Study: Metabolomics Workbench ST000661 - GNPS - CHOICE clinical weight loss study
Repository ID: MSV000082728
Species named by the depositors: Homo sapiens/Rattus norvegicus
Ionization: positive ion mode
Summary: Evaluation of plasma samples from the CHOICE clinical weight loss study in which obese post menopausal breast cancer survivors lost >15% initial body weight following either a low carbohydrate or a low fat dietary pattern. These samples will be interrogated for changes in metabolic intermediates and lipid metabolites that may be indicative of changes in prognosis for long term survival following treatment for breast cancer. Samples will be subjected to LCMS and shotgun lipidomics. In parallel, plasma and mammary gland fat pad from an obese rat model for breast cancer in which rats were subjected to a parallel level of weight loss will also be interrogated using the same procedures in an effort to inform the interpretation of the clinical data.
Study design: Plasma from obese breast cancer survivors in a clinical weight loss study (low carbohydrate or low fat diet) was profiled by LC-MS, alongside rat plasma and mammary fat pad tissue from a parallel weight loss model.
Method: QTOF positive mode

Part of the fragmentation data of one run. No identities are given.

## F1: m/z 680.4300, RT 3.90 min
{"m_z": [69.048,135.121,398.266,412.156,495.409,645.454,645.488,662.405,663.486,680.422],
 "intensity": [16,5,15,9,18,4,16,13,8,100]}

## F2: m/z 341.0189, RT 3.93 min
{"m_z": [73.049,214.952,281.049,324.984,341.019],
 "intensity": [19,2,4,29,100]}

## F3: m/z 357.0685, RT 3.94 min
{"m_z": [73.050,250.969,252.967,267.001,267.998,268.998,281.058,287.005,341.025,357.068],
 "intensity": [13,4,7,4,7,27,3,3,4,100]}

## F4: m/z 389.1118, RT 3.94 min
{"m_z": [116.969,134.979,195.036,371.055],
 "intensity": [33,4,100,18]}

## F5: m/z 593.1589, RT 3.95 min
{"m_z": [221.084,267.000,281.051,355.071,371.101,400.987,415.035,577.121,593.156],
 "intensity": [12,19,15,100,5,8,6,6,13]}

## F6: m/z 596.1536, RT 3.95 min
{"m_z": [223.064,267.999,281.051,282.050,298.082,355.065,356.073,357.069,358.075,372.115],
 "intensity": [24,30,68,88,25,44,100,87,86,29]}

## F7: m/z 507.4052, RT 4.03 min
{"m_z": [195.035,402.978,403.358,411.322,429.338,447.348,447.380,489.398,489.431,507.401],
 "intensity": [17,20,14,13,25,72,19,45,11,100]}

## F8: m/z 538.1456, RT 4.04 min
{"m_z": [207.032,223.063,225.044,281.051,297.084,299.063,415.033,503.109,521.115,538.151],
 "intensity": [54,100,11,97,18,15,7,14,38,21]}

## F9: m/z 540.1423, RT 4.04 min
{"m_z": [207.030,223.062,224.067,225.064,281.052,282.050,283.051,299.078,523.118,540.135],
 "intensity": [37,94,34,100,83,49,97,60,96,51]}

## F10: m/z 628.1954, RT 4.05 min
{"m_z": [223.064,267.000,281.052,297.083,341.019,355.071,371.103,429.089,445.121,628.197],
 "intensity": [25,21,20,9,19,89,100,15,32,50]}

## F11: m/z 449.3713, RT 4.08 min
{"m_z": [59.064,183.112,195.035,367.237,389.337,431.072,431.094,431.389,433.085,449.377],
 "intensity": [65,8,10,11,9,5,7,19,5,100]}

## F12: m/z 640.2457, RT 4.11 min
{"m_z": [161.096,281.053,341.015,355.072,373.085,429.092,445.124,463.136,640.244],
 "intensity": [45,29,56,97,21,98,55,14,100]}

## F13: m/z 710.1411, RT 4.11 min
{"m_z": [135.063,197.078,463.005,537.019,587.032,599.036,615.065,675.103,693.110,710.140],
 "intensity": [45,25,11,100,10,80,40,25,16,54]}

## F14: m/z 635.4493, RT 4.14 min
{"m_z": [195.040,463.314,547.336,547.366,619.180,635.448],
 "intensity": [5,4,1,19,1,100]}

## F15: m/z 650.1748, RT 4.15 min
{"m_z": [135.063,197.078,326.967,388.980,477.054,539.067,555.102,615.133,633.156,650.172],
 "intensity": [76,33,47,41,100,69,56,25,26,62]}

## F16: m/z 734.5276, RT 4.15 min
{"m_z": [467.378,491.380,674.223,674.432,688.511,698.461,716.512,717.445,717.528,734.528],
 "intensity": [3,5,3,4,3,6,16,6,3,100]}

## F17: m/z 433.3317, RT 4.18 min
{"m_z": [134.978,195.033,196.038,326.963,341.015,373.081,384.951,391.100,400.982,417.020],
 "intensity": [30,100,27,49,38,37,41,57,74,65]}

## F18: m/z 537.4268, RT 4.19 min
{"m_z": [59.067,135.059,147.072,151.145,253.078,281.054,402.338,477.082,520.370,537.421],
 "intensity": [28,14,13,10,39,9,41,18,100,77]}

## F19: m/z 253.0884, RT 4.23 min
{"m_z": [59.064,116.968,134.980,195.036,253.089],
 "intensity": [39,73,5,100,10]}

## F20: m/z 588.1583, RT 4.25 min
{"m_z": [135.062,326.966,388.984,403.032,415.037,477.053,493.082,553.124,571.130,588.155],
 "intensity": [57,92,20,17,77,100,45,20,13,53]}

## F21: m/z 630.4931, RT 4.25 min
{"m_z": [223.065,355.071,356.071,357.067,371.103,372.105,373.101,431.086,447.122,630.488],
 "intensity": [25,47,28,81,49,30,100,23,31,85]}

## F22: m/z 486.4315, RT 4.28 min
{"m_z": [427.364,486.429],
 "intensity": [12,100]}

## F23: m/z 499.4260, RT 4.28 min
{"m_z": [59.065,195.031,499.423],
 "intensity": [49,6,100]}

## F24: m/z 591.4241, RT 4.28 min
{"m_z": [328.964,329.972,335.221,418.039,422.304,480.051,503.335,573.418,574.429,591.426],
 "intensity": [4,4,4,6,4,7,50,23,4,100]}

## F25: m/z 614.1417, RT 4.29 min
{"m_z": [281.052,341.013,357.063,400.982,431.075,475.002,563.069,579.106,597.122,614.139],
 "intensity": [24,27,22,39,23,39,49,89,42,100]}

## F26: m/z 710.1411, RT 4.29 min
{"m_z": [135.062,197.077,525.019,537.019,587.028,599.036,615.072,675.106,693.113,710.141],
 "intensity": [64,46,28,78,15,100,56,38,38,100]}

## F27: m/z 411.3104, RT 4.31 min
{"m_z": [217.018,411.313],
 "intensity": [100,16]}

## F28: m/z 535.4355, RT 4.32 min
{"m_z": [57.075,243.220,257.211,261.219,291.200,335.258,517.335,517.415,517.436,535.434],
 "intensity": [7,6,53,23,8,43,11,11,15,100]}

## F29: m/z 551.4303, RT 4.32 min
{"m_z": [159.116,195.033,227.121,257.209,257.228,277.214,351.252,429.378,451.347,533.419],
 "intensity": [17,15,12,75,20,33,100,22,34,96]}

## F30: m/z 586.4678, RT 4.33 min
{"m_z": [257.211,261.221,335.259,351.254,411.311,451.343,517.432,535.438,568.459,586.468],
 "intensity": [45,14,30,16,45,100,31,46,11,36]}

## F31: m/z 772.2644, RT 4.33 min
{"m_z": [135.064,197.077,429.087,525.016,598.980,599.033,661.053,677.084,755.137,772.268],
 "intensity": [28,62,29,16,20,38,100,42,65,65]}

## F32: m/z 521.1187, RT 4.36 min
{"m_z": [207.033,223.063,225.041,281.052,297.083,299.062,503.111,521.120],
 "intensity": [37,85,5,100,11,23,9,20]}

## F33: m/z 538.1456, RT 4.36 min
{"m_z": [207.032,223.064,225.043,281.051,297.083,299.062,503.108,521.118,538.145],
 "intensity": [45,100,5,80,9,18,6,32,19]}

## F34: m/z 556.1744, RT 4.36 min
{"m_z": [207.033,223.062,225.056,281.050,297.085,355.073,371.104,373.093,385.954,556.175],
 "intensity": [58,71,21,100,33,53,38,18,19,91]}

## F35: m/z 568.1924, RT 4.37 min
{"m_z": [237.080,281.052,297.077,299.065,355.068,371.100,415.028,503.110,519.137,568.186],
 "intensity": [19,57,35,37,81,100,53,31,54,98]}

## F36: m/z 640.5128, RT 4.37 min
{"m_z": [227.129,311.262,351.257,409.323,445.119,467.371,505.390,587.469,605.477,622.485],
 "intensity": [26,37,27,25,27,32,36,43,100,42]}

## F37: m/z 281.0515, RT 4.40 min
{"m_z": [73.052,191.004,202.998,205.016,207.031,248.990,265.017,265.043,267.002,281.051],
 "intensity": [5,4,2,3,3,28,26,3,4,100]}

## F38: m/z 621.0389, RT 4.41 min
{"m_z": [232.986,324.909,341.018,366.965,427.014,445.007,445.026,526.021,603.037,621.042],
 "intensity": [11,19,10,10,100,11,15,13,52,66]}

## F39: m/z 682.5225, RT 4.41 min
{"m_z": [227.128,337.277,339.289,384.253,493.381,547.398,613.488,629.485,647.494,682.515],
 "intensity": [9,9,6,4,10,7,12,8,13,100]}

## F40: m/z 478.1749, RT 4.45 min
{"m_z": [207.030,221.084,265.016,266.998,281.053,297.078,297.111,355.068,371.100],
 "intensity": [6,12,25,7,40,19,10,38,100]}

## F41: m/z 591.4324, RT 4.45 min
{"m_z": [197.080,335.209,353.154,391.252,422.294,503.330,573.414,573.440,574.403,591.430],
 "intensity": [4,3,2,3,2,5,3,6,4,100]}

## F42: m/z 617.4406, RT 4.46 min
{"m_z": [195.028,333.198,443.069,444.067,501.351,506.087,529.346,539.022,599.423,617.449],
 "intensity": [3,2,3,2,2,6,13,2,4,100]}

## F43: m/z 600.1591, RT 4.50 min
{"m_z": [207.032,326.967,400.986,415.040,477.055,489.054,493.088,505.091,565.076,600.164],
 "intensity": [13,23,100,52,41,82,35,23,19,48]}

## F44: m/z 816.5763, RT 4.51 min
{"m_z": [184.073,728.488,780.534,780.561,782.569,798.564,816.575],
 "intensity": [19,1,1,1,13,20,100]}

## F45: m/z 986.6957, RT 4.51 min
{"m_z": [293.211,641.440,659.452,829.549,933.638,950.687,951.653,968.684,969.666,986.691],
 "intensity": [9,3,27,2,2,2,16,5,3,100]}

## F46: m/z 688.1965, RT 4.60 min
{"m_z": [267.000,281.052,341.019,355.072,371.104,429.091,445.120,651.149,653.129,688.199],
 "intensity": [13,20,28,71,23,63,15,13,15,100]}

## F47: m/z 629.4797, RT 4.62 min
{"m_z": [223.065,282.051,293.210,355.072,356.072,371.102,372.100,446.120,611.456,629.479],
 "intensity": [5,5,10,17,23,19,26,8,5,100]}

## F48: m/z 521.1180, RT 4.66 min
{"m_z": [207.033,223.064,265.018,281.050,297.082,299.059,326.967,341.025,503.103,521.117],
 "intensity": [36,66,8,100,9,11,9,7,15,48]}

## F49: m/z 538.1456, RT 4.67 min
{"m_z": [207.032,223.063,281.052,297.084,299.061,326.966,415.042,503.108,521.116,538.146],
 "intensity": [32,67,100,16,16,14,11,38,73,37]}

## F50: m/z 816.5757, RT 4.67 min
{"m_z": [184.073,505.354,536.355,716.492,780.547,782.570,798.566,799.569,813.980,816.578],
 "intensity": [11,1,1,1,1,7,16,3,1,100]}

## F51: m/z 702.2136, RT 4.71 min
{"m_z": [223.064,281.052,297.083,341.019,355.071,371.102,429.090,445.121,667.177,702.215],
 "intensity": [35,38,25,50,98,100,90,72,25,51]}

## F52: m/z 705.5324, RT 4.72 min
{"m_z": [356.072,357.069,358.069,372.103,373.100,374.101,431.088,432.088,448.120,670.176],
 "intensity": [92,100,83,84,87,80,66,84,82,65]}

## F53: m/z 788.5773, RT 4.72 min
{"m_z": [337.274,603.532,753.516,770.527,770.559,771.516],
 "intensity": [100,7,8,7,13,24]}

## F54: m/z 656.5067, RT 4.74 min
{"m_z": [155.107,313.275,344.016,383.242,467.374,639.202,639.304,647.500,654.143,656.510],
 "intensity": [3,5,3,47,56,4,10,24,4,100]}

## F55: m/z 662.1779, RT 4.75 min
{"m_z": [135.064,343.073,384.960,400.983,477.048,489.055,539.065,555.096,627.137,662.174],
 "intensity": [21,22,12,100,40,70,20,25,20,42]}

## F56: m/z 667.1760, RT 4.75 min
{"m_z": [147.065,207.032,221.085,266.999,281.049,341.019,355.070,429.090,445.120,667.176],
 "intensity": [5,6,9,9,11,63,28,100,6,26]}

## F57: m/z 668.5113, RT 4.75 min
{"m_z": [147.065,221.086,341.019,342.018,355.071,356.075,429.089,430.091,652.141,668.513],
 "intensity": [7,10,43,38,20,28,59,100,8,12]}

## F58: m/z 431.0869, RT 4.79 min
{"m_z": [73.050,116.968,147.065,195.037,237.083,326.964,343.015,415.037,431.090],
 "intensity": [7,16,11,61,100,4,32,7,50]}

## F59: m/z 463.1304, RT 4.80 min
{"m_z": [207.035,223.069,265.017,281.051,297.083,341.021,342.016,342.025,355.074,430.096],
 "intensity": [49,84,22,100,39,15,15,10,43,33]}

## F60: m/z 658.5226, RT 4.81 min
{"m_z": [195.036,227.127,313.274,385.249,467.367,469.379,523.401,589.488,607.496,658.517],
 "intensity": [12,20,18,8,14,16,15,19,9,100]}
